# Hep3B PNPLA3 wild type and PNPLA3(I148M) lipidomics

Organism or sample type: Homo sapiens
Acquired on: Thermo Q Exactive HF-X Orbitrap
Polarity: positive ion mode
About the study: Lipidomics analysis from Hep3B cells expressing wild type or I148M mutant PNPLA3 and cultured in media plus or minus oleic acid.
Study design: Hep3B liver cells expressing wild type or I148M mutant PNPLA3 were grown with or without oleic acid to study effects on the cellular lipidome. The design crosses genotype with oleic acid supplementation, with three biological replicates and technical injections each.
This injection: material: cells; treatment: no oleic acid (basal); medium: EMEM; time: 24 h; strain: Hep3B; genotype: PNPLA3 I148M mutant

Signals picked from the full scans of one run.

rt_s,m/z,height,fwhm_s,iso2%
1003,856.6783,4.9e5,25,-
1006,808.6213,3.5e6,6,12
1006,1011.9170,2.4e6,8,-
1006,989.8620,1.9e6,6,23
1006,1026.9490,5.6e5,6,-
1007,947.9113,3.5e6,6,22
1007,838.6313,1.0e6,7,-
1007,810.6822,6.3e5,5,-
1007,986.9150,4.8e5,4,-
1008,826.6684,4.9e5,42,-
1009,823.6667,1.7e6,16,-
1009,1138.8191,5.4e5,7,-
1009,860.6383,5.4e5,23,-
1010,838.7123,3.9e6,6,15
1010,860.6946,1.4e6,6,-
1010,820.7034,9.5e5,6,-
1011,628.6000,3.4e6,6,-
1011,650.6563,2.1e6,6,-
1012,723.6015,4.7e6,214,-
1012,1266.2030,9.4e5,5,40
1012,586.5921,7.4e5,6,-
1012,634.6130,6.8e5,6,-
1013,666.6526,3.8e6,6,11
1013,660.5693,1.4e6,6,-
1014,714.6890,7.4e5,7,-
1015,724.6047,2.3e6,137,-
1015,1150.8187,1.5e6,7,28
1015,760.6918,6.5e5,49,-
1015,697.6622,6.3e5,7,-
1015,892.6790,6.3e5,34,-
1017,1076.7891,7.0e5,11,35
1018,1055.2976,3.6e6,5,57
1018,1054.2969,3.3e6,5,-
1018,828.6475,2.9e6,7,29
1018,1083.3078,6.5e5,5,-
1018,1102.8052,6.1e5,11,34
1018,1082.3084,5.7e5,5,-
1018,1081.3087,5.0e5,5,-
1020,636.6286,1.4e6,5,-
1021,800.6516,6.6e5,23,-
1023,876.6466,3.3e6,5,26
1025,863.6982,1.3e6,22,18
1026,1367.9139,2.8e6,5,36
1026,1384.9411,1.8e6,5,40
1026,654.6385,8.4e5,6,-
1026,1389.8951,7.7e5,5,-
1026,633.5429,5.2e5,5,-
1026,780.6261,4.9e5,6,-
1027,692.6662,5.9e6,5,13
1027,686.5852,2.3e6,5,14
1027,1318.2326,1.6e6,4,46
1027,612.6079,1.1e6,5,-
1027,876.6864,9.0e5,25,-
1027,986.8818,5.6e5,28,-
1028,684.6117,1.3e6,153,-
1028,661.6125,5.0e5,11,-
1029,383.3307,1.8e6,6,-
1029,1180.8289,1.6e6,6,29
1029,824.6139,7.3e5,8,-
1034,662.6444,1.5e6,6,-
1034,684.6210,1.2e6,4,-
1034,644.6340,1.1e6,6,-
1034,727.5638,5.4e5,12,-
1034,646.6106,4.9e5,6,-
1035,624.6283,8.7e5,6,-
1036,844.6793,3.7e6,30,-
1037,776.6528,2.0e6,18,15
1038,650.6418,6.8e5,6,-
1038,816.7734,5.8e5,16,-
1038,803.6735,5.4e5,15,-
1039,870.6941,3.8e6,18,-
1039,899.6509,5.4e5,13,-
1040,874.6541,3.3e6,18,-
1040,846.6768,1.7e6,20,-
1040,878.6604,1.2e6,6,25
1040,905.6702,9.2e5,11,-
1040,918.6924,7.1e5,13,-
1040,1011.9168,5.2e6,6,27
1040,985.9108,4.0e6,5,10
1040,984.9055,4.0e6,4,-
1040,989.8608,3.7e6,6,22
1040,1026.9458,8.8e5,7,-
1040,384.3253,8.1e5,83,-
1040,797.6898,7.0e5,14,-
1040,1025.9325,6.7e5,6,-
1040,973.6576,5.7e5,13,-
1041,947.9110,5.5e6,6,24
1041,808.9313,9.9e5,9,-
1041,822.5544,9.2e5,8,-
1041,672.5255,8.4e5,271,-
1041,821.7093,6.2e5,13,-
1041,815.5829,5.4e5,7,-
1041,809.9219,5.0e5,9,-
1041,823.5702,4.7e5,9,-
1042,920.7080,9.6e5,15,-
1042,878.6998,6.9e5,29,-
1042,701.5473,5.9e5,8,-
1042,214.4760,5.7e5,15,-
1042,703.5667,5.5e5,8,-
1043,852.6844,3.2e6,20,17
1043,1181.8608,2.4e6,5,32
1043,1186.8149,1.5e6,6,29
1043,815.7897,1.3e6,14,-
1043,369.3512,9.6e5,7,-
1043,668.6545,7.9e5,5,-
1043,660.6638,6.4e5,5,-
1043,696.5929,4.8e5,4,-
1044,620.6337,3.4e6,5,10
1044,642.6163,8.9e5,5,-
1044,1146.8247,5.0e5,5,-
1045,618.6180,6.8e6,7,-
1045,680.6664,1.9e6,7,-
1046,674.5830,9.4e5,8,-
1047,828.6464,2.3e6,6,14
1047,818.6622,1.2e6,25,-
1047,1129.3166,2.0e6,5,65
1047,1128.3150,1.6e6,5,-
1047,624.6277,6.2e5,5,-
1049,1283.1574,6.3e6,6,43
1049,1310.1678,2.2e6,6,56
1049,1288.1122,1.8e6,7,46
1049,826.7133,1.4e6,7,16
1049,819.6662,7.3e5,25,-
1049,1325.1957,5.8e5,6,32
1050,1246.1617,2.4e6,6,42
1050,367.3358,5.1e5,6,-
1051,694.6334,7.5e5,6,-
1051,600.6074,7.4e5,5,-
1051,848.6914,5.8e5,9,-
1052,269.2262,9.6e5,10,-
1054,995.9108,6.2e5,6,-
1055,634.6496,4.2e6,5,11
1055,656.6316,1.0e6,5,-
1055,678.6878,5.7e5,4,-
1056,647.5586,2.2e6,5,11
1057,642.6029,1.2e6,6,-
1057,663.5320,5.3e5,5,-
1057,607.5662,5.2e5,5,-
1057,369.3362,5.0e5,4,-
1058,822.6732,2.1e6,34,18
1058,894.6941,1.7e6,20,-
1058,673.5740,1.3e6,5,-
1058,662.6443,5.5e5,5,-
1059,854.6604,1.8e6,6,18
1061,698.6419,6.2e6,6,14
1061,658.6493,5.7e6,6,13
1061,720.6972,1.7e6,5,12
1061,816.6500,1.3e6,9,-
1061,856.7262,7.4e5,6,-
1061,714.6157,5.9e5,6,-
1063,608.6339,6.8e6,5,10
1063,1104.8199,5.9e5,9,29
1064,630.6157,1.3e6,6,-
1064,652.6725,6.9e5,6,-
1066,880.7597,5.6e5,6,-
1066,885.7153,5.1e5,5,-
1067,638.6470,6.8e5,5,-
1068,1030.8046,6.1e5,11,35
1070,1056.8201,5.0e5,9,-
1073,656.6297,2.8e6,6,-
1073,678.6871,2.6e6,5,-
1073,1202.3347,1.2e6,5,-
1073,1285.2918,6.9e5,3,-
1073,708.6966,5.2e5,5,-
1073,856.6759,5.2e5,6,-
1074,1322.2638,3.8e6,5,40
1074,688.6005,2.7e6,5,21
1074,614.6233,2.4e6,5,14
1074,1300.2818,1.7e6,3,42
1074,383.3304,1.2e6,6,-
1074,264.2683,9.5e5,5,-
1074,1306.2706,9.1e5,5,38
1075,829.7158,6.0e6,16,17
1075,822.7181,3.1e6,4,16
1075,660.6649,1.2e6,4,-
1076,862.7104,2.5e6,5,18
1076,676.6609,5.3e5,7,-
1079,735.5691,1.0e6,6,28
1079,812.6785,7.3e5,5,-
1079,839.6988,5.0e5,8,-
1080,271.1515,1.3e6,140,-
1080,721.5800,6.6e5,6,-
1080,743.6381,4.8e5,12,-
1084,852.6447,9.9e5,7,14
1085,689.6428,5.6e5,8,-
1085,676.6606,4.7e5,6,-
1087,995.9113,1.3e6,6,28
1088,864.7083,6.7e5,15,-
1091,817.6102,2.6e6,6,18
1091,622.6499,1.4e6,6,-
1091,796.7002,4.9e5,7,-
1092,795.6285,3.6e6,5,18
1092,839.6637,2.7e6,5,20
1092,652.6603,1.1e6,7,-
1092,833.5839,8.1e5,6,-
1092,711.5686,8.1e5,9,-
1093,1438.9749,6.9e5,11,-
1093,854.6996,5.0e5,34,-
1094,1388.9599,1.8e6,11,41
1094,838.6917,1.1e6,10,-
